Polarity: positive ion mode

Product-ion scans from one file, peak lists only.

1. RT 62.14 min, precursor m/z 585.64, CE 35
#m/z | 相対強度
570.49 | 100
567.45 | 17
572.89 | 13
575.87 | 12
574.82 | 12
497.33 | 10
573.77 | 9
571.30 | 8
524.64 | 7
568.59 | 6
541.29 | 6
576.70 | 6
510.81 | 5
498.15 | 5
525.69 | 5
569.38 | 4
565.76 | 4
520.95 | 4
494.78 | 4
542.03 | 3
522.60 | 3
511.57 | 3

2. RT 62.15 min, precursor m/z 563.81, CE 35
#m/z | 相対強度
409.23 | 100
548.17 | 55
551.95 | 51
436.28 | 36
457.32 | 36
451.87 | 33
544.17 | 30
554.28 | 21
288.24 | 18
359.76 | 14
395.24 | 14
545.21 | 13
546.17 | 11
420.48 | 10
401.52 | 10
550.56 | 9
552.63 | 9
400.84 | 9
427.64 | 9
379.81 | 8
500.39 | 7
498.43 | 6

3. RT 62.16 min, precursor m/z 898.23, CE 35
#m/z | 相対強度
777.54 | 100
690.49 | 36
880.02 | 23
447.28 | 21
880.63 | 12
633.52 | 10
774.19 | 10
890.56 | 8
778.58 | 7
887.44 | 6
885.90 | 4
759.66 | 3
829.68 | 3
824.42 | 3
881.94 | 3
775.50 | 3
756.09 | 3
883.97 | 3
691.60 | 3
731.27 | 3
760.60 | 3
672.68 | 2

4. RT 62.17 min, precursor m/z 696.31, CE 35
#m/z | 相対強度
686.77 | 100
684.56 | 95
687.60 | 79
680.69 | 68
682.70 | 58
678.27 | 58
679.78 | 51
683.51 | 37
681.50 | 28
630.65 | 27
651.62 | 27
627.64 | 22
676.51 | 22
675.74 | 19
677.48 | 17
635.17 | 16
637.58 | 16
617.52 | 15
652.55 | 14
689.17 | 14
632.32 | 14
621.91 | 13

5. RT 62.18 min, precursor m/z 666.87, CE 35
#m/z | 相対強度
655.66 | 100
650.83 | 77
653.67 | 73
651.78 | 68
654.49 | 61
657.99 | 50
648.82 | 38
649.81 | 33
593.52 | 32
646.61 | 31
604.62 | 28
597.86 | 28
656.93 | 27
602.46 | 27
621.99 | 27
647.76 | 26
601.30 | 26
623.34 | 23
607.69 | 23
600.49 | 22
591.39 | 18
608.82 | 17

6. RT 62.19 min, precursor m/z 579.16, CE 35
#m/z | 相対強度
569.80 | 100
560.64 | 77
567.05 | 74
568.75 | 69
561.41 | 56
563.57 | 44
535.82 | 37
534.65 | 36
520.76 | 29
559.82 | 28
515.07 | 23
507.00 | 21
510.63 | 19
518.27 | 19
519.52 | 19
562.30 | 18
465.35 | 17
537.90 | 17
521.83 | 16
516.18 | 15
567.77 | 15
566.10 | 15

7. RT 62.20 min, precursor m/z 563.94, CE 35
#m/z | 相対強度
409.23 | 100
552.10 | 42
457.25 | 28
436.29 | 27
548.15 | 24
451.83 | 21
288.26 | 16
409.92 | 15
544.23 | 15
553.86 | 11
400.75 | 11
359.75 | 10
505.74 | 9
395.27 | 8
401.49 | 8
498.27 | 7
427.84 | 7
175.02 | 7
379.84 | 7
420.37 | 6
549.04 | 5
452.52 | 5

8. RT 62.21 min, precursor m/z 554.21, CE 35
#m/z | 相対強度
544.98 | 100
536.49 | 61
538.40 | 34
535.53 | 30
539.38 | 29
543.76 | 28
509.91 | 27
511.19 | 26
494.19 | 25
527.54 | 23
542.55 | 22
512.45 | 22
554.40 | 22
482.03 | 16
540.80 | 16
440.05 | 14
484.39 | 14
466.41 | 14
480.80 | 13
427.10 | 12
489.23 | 12
413.46 | 11

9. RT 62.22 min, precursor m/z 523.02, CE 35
#m/z | 相対強度
329.27 | 100
510.79 | 79
506.15 | 63
513.52 | 62
455.41 | 55
512.74 | 54
505.19 | 46
479.59 | 45
511.55 | 40
507.10 | 38
453.59 | 37
480.73 | 37
452.69 | 37
504.21 | 36
507.99 | 35
322.43 | 35
447.44 | 30
459.27 | 28
328.39 | 27
514.57 | 23
448.29 | 23
502.58 | 23

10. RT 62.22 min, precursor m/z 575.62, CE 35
#m/z | 相対強度
566.20 | 100
563.74 | 45
345.26 | 43
559.22 | 35
460.54 | 34
557.26 | 27
565.04 | 24
434.61 | 22
560.39 | 22
531.64 | 20
556.34 | 16
513.42 | 14
533.55 | 14
558.33 | 14
567.16 | 11
562.79 | 10
500.19 | 9
561.21 | 9
470.03 | 9
505.33 | 8
537.40 | 7
498.65 | 7

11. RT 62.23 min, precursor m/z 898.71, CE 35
#m/z | 相対強度
777.50 | 100
778.55 | 75
690.61 | 43
880.44 | 32
881.08 | 31
447.40 | 28
691.47 | 19
779.60 | 16
633.45 | 14
890.67 | 13
887.51 | 12
774.38 | 11
448.36 | 10
634.58 | 10
775.38 | 9
776.59 | 9
881.70 | 8
825.41 | 6
760.59 | 6
756.49 | 5
831.29 | 5
889.59 | 5

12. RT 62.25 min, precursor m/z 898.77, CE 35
#m/z | 相対強度
777.56 | 100
778.48 | 61
690.59 | 41
880.87 | 36
447.34 | 20
691.46 | 19
779.67 | 18
633.46 | 13
890.63 | 12
774.42 | 12
887.22 | 12
448.28 | 9
776.32 | 7
634.43 | 7
888.71 | 7
775.42 | 6
760.54 | 6
879.90 | 6
881.61 | 5
759.44 | 5
824.81 | 5
830.76 | 5

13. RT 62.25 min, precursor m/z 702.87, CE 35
#m/z | 相対強度
689.86 | 100
690.96 | 78
687.34 | 72
691.67 | 71
694.38 | 64
685.47 | 58
682.96 | 52
693.41 | 50
684.22 | 48
688.98 | 47
642.35 | 42
658.18 | 41
641.38 | 38
659.10 | 26
686.39 | 25
640.01 | 22
616.63 | 16
702.89 | 16
630.49 | 15
626.56 | 14
692.45 | 14
625.09 | 13

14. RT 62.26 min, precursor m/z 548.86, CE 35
#m/z | 相対強度
539.23 | 100
531.22 | 89
540.12 | 70
504.30 | 61
536.97 | 49
530.35 | 48
535.09 | 35
506.85 | 35
505.32 | 34
533.08 | 29
508.67 | 26
537.77 | 26
542.29 | 25
475.32 | 24
404.79 | 22
433.14 | 22
375.07 | 22
478.45 | 21
532.06 | 21
534.09 | 20
486.85 | 19
476.59 | 19

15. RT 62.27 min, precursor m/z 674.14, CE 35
#m/z | 相対強度
658.35 | 100
661.12 | 79
656.49 | 53
659.23 | 53
662.03 | 49
655.41 | 49
664.68 | 46
657.39 | 41
662.83 | 35
614.29 | 33
654.57 | 32
613.20 | 30
612.26 | 27
608.99 | 26
616.89 | 25
611.19 | 23
660.43 | 22
665.60 | 22
629.37 | 21
603.61 | 20
633.08 | 19
615.72 | 19

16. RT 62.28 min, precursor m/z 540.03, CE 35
#m/z | 相対強度
530.25 | 100
528.07 | 63
522.15 | 45
523.64 | 38
497.59 | 34
527.38 | 28
531.80 | 27
524.51 | 24
495.53 | 24
520.18 | 23
529.26 | 19
525.37 | 15
477.23 | 14
496.60 | 14
526.38 | 13
481.42 | 13
482.26 | 11
521.31 | 11
475.50 | 10
483.41 | 10
461.47 | 9
539.96 | 9

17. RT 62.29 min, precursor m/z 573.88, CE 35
#m/z | 相対強度
562.58 | 100
565.15 | 92
561.05 | 51
563.48 | 40
558.16 | 31
564.38 | 24
559.02 | 24
556.03 | 23
560.41 | 22
566.00 | 15
529.64 | 14
515.95 | 12
528.20 | 11
557.24 | 9
555.08 | 9
553.96 | 9
512.50 | 8
498.20 | 7
216.11 | 7
533.41 | 7
531.32 | 6
532.18 | 5

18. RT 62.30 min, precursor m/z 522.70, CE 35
#m/z | 相対強度
511.33 | 100
512.95 | 89
329.18 | 60
506.07 | 51
479.00 | 50
452.60 | 47
328.34 | 46
447.12 | 46
505.19 | 45
504.25 | 43
455.64 | 42
459.28 | 35
329.87 | 35
461.66 | 33
513.88 | 30
506.87 | 30
479.90 | 30
510.42 | 28
453.52 | 25
507.60 | 24
509.29 | 23
480.77 | 21

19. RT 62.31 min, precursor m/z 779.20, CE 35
#m/z | 相対強度
764.42 | 100
761.48 | 52
760.52 | 46
762.67 | 27
475.37 | 26
765.90 | 25
768.66 | 14
766.80 | 14
715.66 | 13
736.67 | 13
769.67 | 12
706.28 | 12
650.15 | 11
734.30 | 10
673.49 | 10
702.74 | 10
735.87 | 9
758.80 | 9
767.61 | 9
713.01 | 9
665.68 | 8
634.52 | 8

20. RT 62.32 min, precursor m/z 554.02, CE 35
#m/z | 相対強度
544.79 | 100
536.60 | 70
535.43 | 62
543.38 | 55
540.92 | 47
539.23 | 41
537.53 | 38
509.65 | 37
538.49 | 33
527.33 | 29
542.11 | 28
481.57 | 27
499.25 | 26
497.81 | 24
546.64 | 22
554.06 | 22
462.47 | 20
545.72 | 19
483.29 | 18
514.38 | 18
494.55 | 17
486.09 | 16

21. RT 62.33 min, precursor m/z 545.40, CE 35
#m/z | 相対強度
536.20 | 100
531.25 | 77
533.66 | 66
528.33 | 65
527.10 | 60
501.16 | 42
454.63 | 36
481.44 | 35
536.97 | 34
532.56 | 33
538.08 | 32
502.18 | 30
473.39 | 30
529.66 | 29
500.37 | 27
534.72 | 25
436.52 | 25
455.86 | 23
487.52 | 23
486.00 | 22
480.28 | 22
476.90 | 22

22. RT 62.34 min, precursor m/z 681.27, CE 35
#m/z | 相対強度
668.46 | 100
669.62 | 73
665.77 | 70
672.35 | 70
662.59 | 63
671.52 | 57
664.20 | 41
661.16 | 30
638.92 | 27
620.58 | 23
666.53 | 20
664.83 | 20
621.65 | 19
610.74 | 19
637.51 | 19
593.43 | 18
622.57 | 17
663.37 | 16
602.30 | 16
606.89 | 15
605.54 | 15
570.98 | 14

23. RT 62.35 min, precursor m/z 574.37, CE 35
#m/z | 相対強度
565.04 | 100
561.33 | 48
562.68 | 47
563.56 | 46
557.94 | 23
558.98 | 18
560.19 | 17
555.77 | 15
565.83 | 12
554.72 | 11
530.23 | 10
516.09 | 8
556.99 | 6
512.44 | 6
216.15 | 6
553.67 | 5
531.21 | 5
529.27 | 5
532.46 | 4
489.82 | 3
514.79 | 3
566.73 | 3

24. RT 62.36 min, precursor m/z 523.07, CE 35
#m/z | 相対強度
329.40 | 100
511.24 | 91
513.13 | 80
448.47 | 69
505.51 | 49
514.07 | 48
512.23 | 41
508.31 | 41
479.97 | 39
504.71 | 39
506.37 | 38
455.69 | 36
454.42 | 35
507.29 | 33
481.41 | 30
479.32 | 28
478.08 | 28
462.18 | 28
328.37 | 27
322.25 | 26
510.40 | 26
452.72 | 25

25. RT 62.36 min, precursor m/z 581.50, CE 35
#m/z | 相対強度
566.66 | 100
569.23 | 78
569.97 | 70
561.02 | 55
562.47 | 53
561.77 | 51
422.22 | 35
563.55 | 32
523.62 | 19
500.68 | 15
435.70 | 15
436.38 | 15
536.75 | 14
564.70 | 13
538.37 | 13
540.66 | 12
492.30 | 10
422.94 | 10
565.68 | 9
571.11 | 9
514.66 | 9
535.83 | 9

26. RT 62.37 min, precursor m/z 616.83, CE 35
#m/z | 相対強度
600.63 | 100
447.37 | 75
606.75 | 75
598.49 | 75
604.80 | 63
599.40 | 57
601.80 | 56
602.90 | 43
571.81 | 33
607.84 | 31
574.34 | 31
596.52 | 31
479.92 | 27
605.59 | 26
575.26 | 23
554.09 | 22
317.36 | 20
536.94 | 20
590.85 | 20
573.55 | 19
545.70 | 19
608.68 | 19

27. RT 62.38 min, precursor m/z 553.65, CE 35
#m/z | 相対強度
535.39 | 100
543.64 | 91
536.32 | 88
544.43 | 86
541.26 | 62
537.80 | 42
542.24 | 41
553.49 | 41
545.34 | 40
539.64 | 36
534.39 | 35
473.48 | 29
547.04 | 25
508.43 | 22
487.28 | 22
493.75 | 20
527.93 | 19
438.48 | 19
538.54 | 18
356.46 | 18
549.23 | 17
378.93 | 17

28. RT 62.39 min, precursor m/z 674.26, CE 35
#m/z | 相対強度
656.09 | 100
658.49 | 99
660.62 | 83
662.63 | 81
661.34 | 66
653.93 | 54
629.77 | 54
611.62 | 51
631.12 | 49
657.46 | 45
665.33 | 44
664.19 | 43
666.12 | 38
659.68 | 37
613.05 | 36
605.71 | 31
609.20 | 28
601.49 | 28
655.01 | 24
553.61 | 23
633.28 | 23
600.03 | 22

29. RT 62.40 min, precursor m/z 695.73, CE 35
#m/z | 相対強度
683.09 | 100
686.76 | 89
685.94 | 61
682.25 | 49
680.37 | 47
675.37 | 37
681.49 | 35
678.26 | 30
684.72 | 29
679.72 | 25
679.07 | 24
684.08 | 23
677.46 | 20
652.04 | 18
650.53 | 16
651.27 | 14
676.46 | 13
634.35 | 12
629.75 | 11
616.98 | 11
633.24 | 9
588.41 | 9

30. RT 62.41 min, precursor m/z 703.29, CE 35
#m/z | 相対強度
689.62 | 100
691.63 | 65
687.38 | 62
693.79 | 60
690.51 | 49
694.64 | 38
658.10 | 29
642.05 | 18
683.18 | 18
640.93 | 14
685.33 | 12
624.30 | 12
644.28 | 12
682.08 | 10
659.62 | 9
645.03 | 9
637.03 | 9
619.96 | 8
686.35 | 8
684.22 | 8
631.47 | 7
637.93 | 6
